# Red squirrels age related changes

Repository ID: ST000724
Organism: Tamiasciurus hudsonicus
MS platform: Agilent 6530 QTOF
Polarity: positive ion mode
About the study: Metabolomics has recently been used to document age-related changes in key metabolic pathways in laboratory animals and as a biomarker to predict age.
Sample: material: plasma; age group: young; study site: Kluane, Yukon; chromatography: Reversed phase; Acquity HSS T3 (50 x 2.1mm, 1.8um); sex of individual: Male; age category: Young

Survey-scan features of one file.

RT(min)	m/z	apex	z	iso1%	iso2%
15.56	207.137	2.3e3	-	-	-
15.57	233.152	2.4e3	-	-	-
15.61	142.966	5.8e3	-	-	-
15.61	140.991	2.3e3	-	-	-
15.61	347.222	1.1e4	1	23	-
15.61	369.205	5.9e3	1	22	-
15.61	194.118	2.1e3	-	-	-
15.64	328.248	3.1e3	-	-	-
15.64	200.025	2.2e3	-	-	-
15.66	129.983	2.3e3	-	-	-
15.71	201.092	2.9e3	-	-	-
15.71	143.032	2.1e3	-	-	-
15.74	142.066	2.3e3	-	-	-
15.77	149.004	3.1e3	-	-	-
15.82	315.138	3.0e3	-	-	-
15.84	194.119	2.1e3	-	-	-
15.85	235.166	4.0e3	1	17	-
15.86	139.966	3.8e3	-	-	-
15.90	144.019	2.2e3	-	-	-
15.92	272.187	3.2e3	-	-	-
15.94	255.160	1.1e4	1	16	-
15.94	274.184	6.2e3	1	21	-
15.95	140.989	2.2e3	-	-	-
15.96	237.147	3.0e3	1	21	25
16.00	140.994	2.6e3	-	-	-
16.01	226.180	1.4e4	1	18	-
16.01	235.134	2.2e3	-	-	-
16.06	223.134	6.8e3	-	-	-
16.06	209.118	2.2e3	-	-	-
16.06	245.115	5.3e3	1	14	-
16.07	271.087	3.1e3	-	-	-
16.11	277.143	8.0e3	1	15	-
16.11	255.162	5.1e3	-	-	-
16.11	295.190	3.1e3	1	20	-
16.11	140.988	2.5e3	-	-	-
16.12	237.148	4.0e3	1	20	-
16.13	129.984	2.6e3	-	-	-
16.14	207.135	3.3e3	1	19	-
16.14	185.152	2.3e3	-	-	-
16.15	527.214	2.4e3	1	28	-
16.15	275.126	2.1e3	-	-	-
16.16	547.218	2.2e3	1	34	-
16.16	179.108	2.2e3	-	-	-
16.19	571.236	8.6e3	1	27	8
16.20	281.173	6.8e3	-	-	-
16.23	140.962	2.4e3	-	-	-
16.26	143.960	7.2e3	-	-	-
16.28	142.066	2.2e3	-	-	-
16.29	348.275	4.8e3	1	27	-
16.31	173.974	2.2e3	-	-	-
16.35	140.991	2.7e3	-	-	-
16.35	183.079	2.7e3	-	-	-
16.36	143.032	2.3e3	-	-	-
16.36	421.274	3.5e3	1	40	-
16.37	515.298	3.4e3	1	35	-
16.39	143.962	7.7e3	-	-	-
16.39	186.985	2.8e3	1	19	-
16.40	777.693	6.1e3	1	16	-
16.45	143.994	3.3e3	-	-	-
16.45	129.982	2.9e3	-	-	-
16.46	384.275	3.4e3	1	26	-
16.46	301.217	2.3e3	-	-	-
16.51	248.101	5.8e3	-	-	-
16.51	457.244	9.7e3	1	27	7
16.52	511.162	2.8e3	1	35	31
16.52	510.155	2.7e3	-	-	-
16.52	137.061	2.3e3	-	-	-
16.56	376.270	3.9e3	-	-	-
16.57	277.181	1.1e4	1	17	-
16.57	299.163	7.3e3	1	18	-
16.57	330.265	5.3e3	-	-	-
16.57	142.065	2.2e3	-	-	-
16.58	193.121	3.6e3	-	-	-
16.64	387.181	7.5e3	1	25	7
16.65	409.163	1.3e4	1	30	5
16.65	404.206	4.2e3	1	31	-
16.67	289.180	2.6e3	-	-	-
16.68	223.166	3.9e3	-	-	-
16.70	323.186	5.1e3	1	25	-
16.72	195.137	5.8e3	-	-	-
16.72	227.165	4.4e3	-	-	-
16.72	200.024	2.3e3	-	-	-
16.73	235.131	3.3e3	-	-	-
16.73	158.006	2.9e3	-	-	-
16.73	213.149	2.1e3	-	-	-
16.75	140.993	2.8e3	-	-	-
16.76	263.127	1.0e4	1	19	-
16.76	271.089	3.3e3	1	22	-
16.76	240.069	2.3e3	-	-	-
16.77	401.247	4.0e3	1	22	-
16.78	194.118	9.9e3	-	-	-
16.78	277.145	3.0e3	1	19	-
16.79	255.161	2.2e3	-	-	-
16.81	143.996	3.2e3	-	-	-
16.81	127.031	2.2e3	-	-	-
16.81	142.064	2.2e3	-	-	-
16.82	201.185	3.0e3	-	-	-
16.83	197.093	3.0e3	-	-	-
16.84	143.032	2.2e3	-	-	-
16.89	257.116	3.8e3	1	24	-
16.89	680.005	2.4e3	3	90	-
16.90	235.135	3.2e3	-	-	-
16.94	201.184	2.9e3	-	-	-
16.96	223.167	5.3e3	1	23	-
16.96	285.184	2.4e3	-	-	-
16.96	263.200	2.3e3	-	-	-
16.97	97.969	6.9e3	-	-	-
16.98	126.978	1.0e4	1	18	-
16.99	221.152	2.4e3	-	-	-
17.01	367.174	7.9e3	1	19	-
17.01	143.994	3.0e3	-	-	-
17.01	362.219	2.5e3	-	-	-
17.03	455.227	6.4e3	1	30	-
17.03	169.159	2.8e3	1	13	-
17.06	174.131	2.4e3	-	-	-
17.08	142.064	2.5e3	-	-	-
17.09	140.994	2.8e3	-	-	-
17.10	227.164	4.7e3	-	-	-
17.10	245.174	2.8e3	-	-	-
17.10	350.988	2.3e3	-	-	-
17.11	143.960	7.7e3	-	-	-
17.11	348.989	2.2e3	-	-	-
17.12	309.204	4.7e3	1	25	-
17.12	287.222	2.4e3	1	27	-
17.16	257.172	3.1e3	-	-	-
17.16	223.166	5.2e3	-	-	-
17.16	201.184	2.7e3	-	-	-
17.16	127.030	2.1e3	-	-	-
17.18	140.989	2.9e3	-	-	-
17.19	182.985	1.2e4	-	-	-
17.20	274.275	8.0e3	1	21	-
17.21	259.096	2.4e3	-	-	-
17.21	386.255	2.3e3	-	-	-
17.23	239.162	2.6e3	-	-	-
17.24	267.195	4.1e3	1	19	-
17.24	426.248	2.8e3	-	-	-
17.25	325.200	8.6e3	1	21	7
17.25	249.186	3.8e3	1	17	-
17.26	143.962	7.8e3	-	-	-
17.26	514.285	4.0e3	1	43	27
17.26	276.200	5.2e3	-	-	-
17.26	285.206	2.9e3	-	-	-
17.28	207.136	3.6e3	1	22	-
17.28	185.153	2.6e3	-	-	-
17.31	536.266	2.3e3	1	41	-
17.31	193.123	3.1e3	-	-	-
17.34	371.184	2.1e3	-	-	-
17.38	335.188	2.3e3	-	-	-
17.42	129.985	2.2e3	-	-	-
17.45	359.219	4.7e3	1	23	-
17.46	143.960	8.5e3	-	-	-
17.46	243.207	6.3e3	1	18	-
17.46	301.208	4.6e3	-	-	-
17.48	230.248	5.8e3	-	-	-
17.48	201.183	2.1e3	1	16	-
17.49	223.167	6.7e3	1	16	-
17.49	183.174	2.3e3	-	-	-
17.54	149.060	1.1e4	1	14	-
17.54	279.056	5.7e3	1	18	-
17.54	234.590	5.4e3	2	24	-
17.54	217.084	4.3e3	1	19	-
17.54	168.073	3.2e3	-	-	-
17.55	326.045	2.8e3	1	22	-
17.55	193.123	2.6e3	-	-	-
17.55	137.542	2.5e3	-	-	-
17.56	312.066	2.8e3	-	-	-
17.56	193.125	2.6e3	-	-	-
17.60	277.180	5.9e3	1	19	-
17.60	249.148	3.0e3	-	-	-
17.60	140.988	2.6e3	-	-	-
17.61	290.270	8.5e3	1	21	-
17.61	143.993	3.7e3	-	-	-
17.62	274.274	2.9e3	1	19	-
17.64	311.219	1.0e4	1	21	-
17.64	253.215	4.4e3	1	22	-
17.64	372.276	2.8e3	-	-	-
17.65	271.229	6.2e3	-	-	-
17.65	194.118	2.2e3	-	-	-
17.67	334.295	2.2e3	-	-	-
17.67	238.177	2.2e3	-	-	-
17.67	143.032	2.5e3	-	-	-
17.69	132.003	2.1e3	-	-	-
17.70	140.994	2.7e3	-	-	-
17.72	194.151	1.2e4	-	-	-
17.74	541.226	5.8e3	1	28	-
17.74	249.183	3.9e3	1	22	-
17.74	227.200	2.5e3	-	-	-
17.79	301.285	3.5e3	1	22	-
17.80	273.148	6.4e3	-	-	-
17.80	251.165	4.7e3	-	-	-
17.80	233.155	3.3e3	1	20	-
17.81	274.091	2.1e3	-	-	-
17.82	401.218	4.6e3	1	22	-
17.82	279.101	2.3e3	-	-	-
17.83	418.243	3.3e3	1	26	-
17.83	315.196	2.3e3	-	-	-
17.84	295.192	8.1e3	1	24	-
17.85	317.185	4.7e3	-	-	-
17.85	233.186	2.4e3	-	-	-
17.87	357.205	3.8e3	1	29	-
17.88	230.249	9.7e3	1	16	-
17.90	279.204	6.7e3	-	-	-
17.90	257.224	3.6e3	-	-	-
17.91	168.983	3.6e3	-	-	-
17.92	743.311	4.4e3	1	30	-
17.94	550.315	2.2e3	-	-	-
17.95	140.994	3.2e3	-	-	-
17.97	269.176	5.7e3	1	20	-
17.97	251.165	4.6e3	1	23	-
17.97	347.220	3.1e3	1	27	24
17.98	344.227	4.8e3	1	21	-
17.99	221.151	5.2e3	1	17	-
18.02	529.315	8.3e3	1	38	12
18.02	828.316	2.7e3	2	112	-
18.02	435.290	2.1e3	1	40	-
18.03	820.579	6.2e3	2	103	-
18.03	824.823	5.9e3	2	51	-
18.03	824.574	5.8e3	2	79	-
18.04	820.830	7.5e3	2	56	-
18.04	519.331	4.2e3	1	32	-
18.04	820.332	3.4e3	-	-	-
18.04	409.259	3.0e3	1	29	-
18.04	828.566	2.9e3	2	97	-
18.04	479.339	2.7e3	1	37	-
18.05	824.323	3.3e3	-	-	-
18.06	140.962	2.1e3	-	-	-
18.08	209.153	2.1e3	-	-	-
18.11	231.137	2.7e3	-	-	-
18.12	143.962	8.2e3	-	-	-
18.12	129.983	3.0e3	-	-	-
18.13	158.998	1.3e4	-	-	-
18.13	142.967	5.4e3	-	-	-
18.16	129.128	2.2e3	-	-	-
18.17	309.204	6.2e3	1	21	15
18.19	143.960	8.3e3	-	-	-
18.21	317.212	2.5e3	-	-	-
18.21	257.117	2.3e3	-	-	-
18.22	291.193	4.5e3	1	26	-
18.22	158.009	3.0e3	-	-	-
18.25	143.962	8.6e3	-	-	-
18.25	795.770	2.2e3	-	-	-
18.26	297.187	3.4e3	-	-	-
18.27	225.148	4.1e3	-	-	-
18.27	954.924	4.0e3	-	-	-
18.27	955.123	3.8e3	-	-	-
18.27	355.189	2.5e3	-	-	-
18.27	955.323	2.4e3	-	-	-
18.27	795.936	2.1e3	3	79	-
18.28	140.990	2.9e3	-	-	-
18.28	796.101	2.2e3	-	-	-
18.29	954.721	5.0e3	-	-	-
18.29	954.529	3.1e3	-	-	-
18.30	357.205	6.4e3	1	25	-
18.31	335.221	2.5e3	1	33	-
18.31	289.210	2.1e3	-	-	-
18.32	289.143	6.8e3	1	18	-
18.32	235.135	4.8e3	-	-	-
18.33	149.060	4.4e3	-	-	-
18.33	111.117	3.8e3	-	-	-
18.34	199.169	4.3e3	1	15	-
18.37	143.961	8.7e3	-	-	-
18.37	185.150	2.3e3	-	-	-
18.38	207.137	3.4e3	-	-	-
18.38	519.329	2.1e3	1	32	-
18.41	143.032	2.8e3	-	-	-
18.42	614.179	2.2e3	-	-	-
18.43	651.145	2.1e3	1	47	47
18.44	183.139	2.4e3	-	-	-
18.47	143.959	8.0e3	-	-	-
18.51	633.258	2.7e3	1	45	-
18.52	560.263	9.3e3	1	33	17
18.52	273.113	3.7e3	-	-	-
18.53	277.145	8.7e3	1	12	-
18.53	237.151	7.0e3	-	-	-
18.53	569.212	6.1e3	-	-	-
18.53	469.186	3.8e3	1	33	-
18.54	570.218	8.2e3	1	38	-
18.54	572.225	3.0e3	-	-	-
18.55	357.204	1.0e4	1	24	-
18.55	533.325	8.1e3	1	32	-
18.55	285.104	5.9e3	1	17	-
18.56	516.298	9.5e3	1	33	11
18.56	335.223	6.0e3	1	25	-
18.56	317.211	3.9e3	1	22	-
18.56	254.084	3.7e3	-	-	-
18.56	585.232	2.3e3	-	-	-
18.57	990.455	5.4e3	1	61	25
18.57	482.280	3.8e3	-	-	-
18.58	873.402	4.1e3	1	56	-
18.58	996.469	2.6e3	1	52	46
18.58	771.408	2.4e3	-	-	-
18.58	435.198	2.1e3	-	-	-
18.59	401.196	1.1e4	1	26	-
18.59	491.137	1.0e4	1	28	20
18.59	475.169	1.0e4	1	30	12
18.59	716.417	4.2e3	1	55	25
18.59	674.297	3.5e3	2	85	-
18.59	420.210	3.4e3	-	-	-
18.59	315.103	3.4e3	1	23	-
18.59	927.344	3.1e3	1	57	48
18.59	851.395	2.8e3	1	66	-
18.59	285.185	2.8e3	-	-	-
18.59	394.128	2.8e3	2	60	-
18.59	446.255	2.5e3	1	34	-
18.59	456.694	2.5e3	-	-	-
18.59	911.374	2.4e3	1	56	26
18.60	521.170	8.3e3	1	33	10
18.60	490.130	4.2e3	-	-	-
18.60	481.183	4.1e3	1	33	-
18.60	285.190	2.9e3	-	-	-
18.62	641.315	2.6e3	-	-	-
18.62	249.185	2.1e3	-	-	-
18.63	235.169	5.1e3	1	17	-
18.64	359.222	2.2e3	-	-	-
18.64	143.031	2.1e3	-	-	-
18.65	271.109	3.5e3	-	-	-
18.65	359.216	2.2e3	-	-	-
18.67	301.217	3.9e3	-	-	-
18.68	239.162	2.9e3	1	17	-
18.68	199.169	2.9e3	-	-	-
18.68	319.226	2.1e3	-	-	-
18.69	333.213	2.1e3	-	-	-
18.71	552.257	5.4e3	1	30	-
18.72	343.225	7.4e3	1	23	-
18.74	140.994	3.0e3	-	-	-
18.77	470.289	5.4e3	1	35	-
18.77	492.273	5.2e3	1	36	11
18.77	469.283	5.2e3	-	-	-
18.78	277.180	2.4e3	1	22	-
18.80	221.152	3.1e3	-	-	-
18.83	325.321	4.0e3	-	-	-
18.83	291.159	3.7e3	-	-	-
18.83	251.167	2.8e3	-	-	-
18.84	296.221	3.5e3	-	-	-
18.86	435.201	2.9e3	1	28	-
18.87	357.204	5.4e3	1	22	-
18.87	335.223	2.7e3	1	27	-
18.88	143.996	3.6e3	-	-	-
18.88	158.010	3.4e3	-	-	-
18.89	140.993	3.2e3	-	-	-
18.91	198.186	3.6e3	-	-	-
18.92	358.296	1.1e4	1	23	-
18.92	220.168	2.2e3	-	-	-
18.92	123.004	3.0e3	-	-	-
18.97	355.247	3.5e3	-	-	-
18.98	318.264	2.4e3	-	-	-
19.00	235.168	2.4e3	-	-	-
19.01	580.369	1.3e4	1	35	11
19.01	311.154	3.1e3	-	-	-
19.02	209.190	1.4e4	1	19	-
19.02	223.205	9.7e3	1	17	-
19.02	153.128	6.9e3	-	-	-
19.02	244.228	4.3e3	-	-	-
19.02	144.586	3.2e3	-	-	-
19.02	140.989	3.1e3	-	-	-
19.02	129.981	2.4e3	-	-	-
19.02	95.086	2.4e3	-	-	-
19.03	135.117	8.3e3	1	16	-
19.03	477.300	2.2e3	1	33	-
19.03	109.102	2.1e3	-	-	-
19.04	265.169	2.6e3	-	-	-
19.07	517.244	4.6e3	1	31	-
19.07	140.962	2.2e3	-	-	-
19.08	519.329	6.1e3	1	32	10
19.08	479.337	5.0e3	1	43	-
19.10	110.009	4.8e3	-	-	-
19.12	357.204	6.2e3	1	19	17
19.12	265.179	3.0e3	-	-	-
19.12	317.211	5.3e3	-	-	-
19.12	143.032	2.5e3	-	-	-
19.13	328.232	3.4e3	-	-	-
19.16	343.224	4.9e3	1	26	-
19.17	129.982	2.9e3	-	-	-
19.21	713.299	2.7e3	1	52	-
19.22	365.277	4.5e3	-	-	-
19.23	186.184	3.0e3	-	-	-
19.24	413.267	2.3e3	1	35	-
19.27	353.230	2.4e3	-	-	-
19.27	144.586	2.4e3	-	-	-
19.28	209.190	1.0e4	1	19	-
19.28	135.116	8.2e3	1	13	-
19.28	223.205	7.3e3	-	-	-
19.28	244.227	3.8e3	1	19	-
19.28	311.157	3.1e3	-	-	-
19.28	235.166	2.2e3	-	-	-
19.28	210.192	2.2e3	-	-	-
19.29	153.127	6.0e3	1	15	12
19.32	140.993	3.5e3	-	-	-
19.33	113.964	4.7e3	-	-	-
19.35	233.190	6.5e3	1	24	-
19.36	281.175	2.8e3	-	-	-
19.37	343.332	1.0e4	1	21	-
19.37	294.208	3.0e3	-	-	-
19.37	299.163	1.1e4	-	-	-
19.38	221.120	3.9e3	-	-	-
19.39	140.962	2.2e3	-	-	-
19.42	665.373	3.8e3	1	48	16
19.42	563.236	3.1e3	1	33	-
19.42	239.095	1.4e4	2	27	-
19.42	493.152	6.6e3	1	28	41
